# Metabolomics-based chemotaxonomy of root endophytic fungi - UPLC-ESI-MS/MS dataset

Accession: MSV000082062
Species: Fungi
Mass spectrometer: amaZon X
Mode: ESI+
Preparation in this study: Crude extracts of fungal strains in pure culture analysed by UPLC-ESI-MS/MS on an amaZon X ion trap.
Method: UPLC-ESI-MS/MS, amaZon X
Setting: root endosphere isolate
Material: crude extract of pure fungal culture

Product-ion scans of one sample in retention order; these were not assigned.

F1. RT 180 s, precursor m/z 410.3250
161.838 | 11 / 162.041 | 25 / 190.039 | 57 / 259.803 | 11 / 283.073 | 100 / 284.227 | 20 / 288.721 | 17 / 349.959 | 15 / 374.397 | 10 / 386.304 | 20

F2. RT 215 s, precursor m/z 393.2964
215.996 | 41 / 216.970 | 4 / 300.083 | 100 / 301.098 | 19 / 334.116 | 6 / 343.097 | 10 / 361.045 | 18 / 375.067 | 36 / 376.057 | 7 / 377.422 | 4

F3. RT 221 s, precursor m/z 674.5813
243.999 | 26 / 350.087 | 9 / 428.178 | 12 / 504.185 | 100 / 505.189 | 40 / 528.156 | 10 / 578.334 | 8 / 588.366 | 11 / 621.680 | 13 / 627.180 | 8

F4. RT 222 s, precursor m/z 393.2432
216.178 | 69 / 266.053 | 47 / 267.084 | 45 / 300.106 | 76 / 301.068 | 43 / 321.178 | 53 / 333.137 | 100 / 373.459 | 40 / 376.056 | 38 / 376.430 | 60

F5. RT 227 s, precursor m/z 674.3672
244.069 | 39 / 245.151 | 12 / 343.117 | 8 / 444.150 | 7 / 504.103 | 100 / 505.133 | 20 / 511.259 | 10 / 541.053 | 7 / 610.983 | 7 / 657.991 | 7

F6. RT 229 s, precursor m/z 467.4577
217.053 | 32 / 391.401 | 49 / 422.272 | 38 / 423.054 | 41 / 424.127 | 61 / 448.014 | 68 / 449.178 | 33 / 449.685 | 98 / 449.837 | 69 / 451.153 | 100

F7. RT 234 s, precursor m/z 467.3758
218.897 | 57 / 260.897 | 55 / 419.954 | 79 / 423.056 | 76 / 424.120 | 60 / 431.831 | 44 / 437.178 | 55 / 442.116 | 57 / 449.118 | 100 / 449.869 | 92

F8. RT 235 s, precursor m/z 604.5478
227.073 | 4 / 261.022 | 5 / 293.027 | 5 / 326.128 | 8 / 360.066 | 6 / 441.193 | 5 / 461.128 | 14 / 462.186 | 5 / 489.169 | 100 / 490.131 | 17

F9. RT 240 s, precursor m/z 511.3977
213.069 | 33 / 217.000 | 29 / 312.111 | 44 / 361.085 | 38 / 423.187 | 32 / 443.428 | 57 / 449.212 | 45 / 465.210 | 29 / 467.127 | 100 / 475.196 | 30

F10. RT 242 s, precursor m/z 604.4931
262.115 | 14 / 326.144 | 16 / 442.229 | 14 / 461.196 | 16 / 489.114 | 100 / 489.360 | 13 / 490.212 | 29 / 541.135 | 14 / 569.988 | 21 / 586.152 | 22

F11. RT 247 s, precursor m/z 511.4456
196.022 | 25 / 352.178 | 27 / 453.904 | 24 / 463.429 | 38 / 466.207 | 24 / 467.128 | 100 / 468.200 | 32 / 473.897 | 34 / 492.078 | 27 / 495.193 | 45

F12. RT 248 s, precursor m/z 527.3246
232.084 | 37 / 333.928 | 37 / 335.062 | 69 / 365.147 | 51 / 384.142 | 45 / 432.678 | 50 / 464.930 | 69 / 488.350 | 32 / 509.088 | 100 / 511.102 | 40
